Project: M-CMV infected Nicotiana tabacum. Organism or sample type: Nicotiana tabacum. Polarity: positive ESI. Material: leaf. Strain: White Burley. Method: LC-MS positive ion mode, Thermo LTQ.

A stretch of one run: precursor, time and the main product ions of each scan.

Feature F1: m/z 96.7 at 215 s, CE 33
97.0|100%
69.1|1%

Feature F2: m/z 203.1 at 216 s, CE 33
159.0|100%
185.1|27%
158.1|9%
160.1|7%
138.1|4%

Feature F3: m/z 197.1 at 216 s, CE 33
164.1|100%
163.1|76%
179.1|69%
180.0|40%
165.1|25%
151.1|21%
178.1|17%
168.3|16%
150.0|8%
99.7|8%
166.3|6%
169.2|6%
161.1|6%
118.0|6%
162.2|5%
111.2|5%
181.9|5%
152.3|4%

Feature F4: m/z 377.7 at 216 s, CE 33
359.2|100%
360.4|44%
358.3|37%
345.3|23%
334.4|22%
333.4|22%
331.4|20%
313.3|18%
227.1|15%
344.2|15%
242.9|13%
302.3|13%
289.3|13%
226.0|12%
247.2|11%
279.4|10%
346.3|10%
332.4|9%

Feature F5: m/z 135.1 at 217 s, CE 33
135.0|100%
88.9|4%

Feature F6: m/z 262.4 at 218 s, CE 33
200.1|100%
201.2|14%
244.3|13%

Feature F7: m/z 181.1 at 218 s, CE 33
133.9|100%
133.0|61%
135.0|23%

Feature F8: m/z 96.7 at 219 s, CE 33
95.8|100%
97.0|99%

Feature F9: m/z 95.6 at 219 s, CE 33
95.9|100%
94.9|86%

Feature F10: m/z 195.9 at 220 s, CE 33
164.0|100%
163.0|21%
178.1|7%
177.0|5%
181.7|4%

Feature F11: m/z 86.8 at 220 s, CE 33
86.8|100%
59.0|1%
70.1|1%

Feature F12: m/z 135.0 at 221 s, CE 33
135.1|100%
88.9|32%
